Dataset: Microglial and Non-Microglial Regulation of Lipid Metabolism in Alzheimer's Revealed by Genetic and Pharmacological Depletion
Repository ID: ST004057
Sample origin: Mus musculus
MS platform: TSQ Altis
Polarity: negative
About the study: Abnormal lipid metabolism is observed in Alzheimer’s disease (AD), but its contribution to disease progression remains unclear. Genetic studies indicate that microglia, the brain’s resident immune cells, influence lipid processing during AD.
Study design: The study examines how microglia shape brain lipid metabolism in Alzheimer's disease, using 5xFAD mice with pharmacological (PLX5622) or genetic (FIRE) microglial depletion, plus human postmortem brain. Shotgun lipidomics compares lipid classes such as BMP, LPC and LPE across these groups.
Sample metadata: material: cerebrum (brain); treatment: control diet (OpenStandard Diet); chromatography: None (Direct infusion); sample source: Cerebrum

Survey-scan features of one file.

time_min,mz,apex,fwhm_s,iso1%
0.79,653.0,1.7e4,9,-
0.80,622.4,3.5e4,17,-
0.80,937.0,3.3e4,3,-
0.82,691.5,4.4e4,16,-
0.82,873.3,3.9e4,7,-
0.82,932.1,2.5e4,7,-
0.83,908.3,4.3e4,5,-
0.83,909.1,4.2e4,6,-
0.83,954.4,4.2e4,5,-
0.83,984.6,4.0e4,10,-
0.83,901.4,3.3e4,14,-
0.83,942.5,2.6e4,6,-
0.83,911.9,1.5e4,6,-
0.84,772.0,3.8e4,7,-
0.84,634.5,3.1e4,13,-
0.86,735.7,4.9e4,5,-
0.87,831.2,5.5e4,6,-
0.87,946.8,3.6e4,13,-
0.87,696.1,3.3e4,6,-
0.88,941.3,4.4e4,4,-
0.90,610.3,3.8e4,5,-
0.90,621.0,3.4e4,2,-
0.90,664.0,2.4e4,5,-
0.92,832.8,8.2e4,5,-
0.96,692.4,3.4e4,10,-
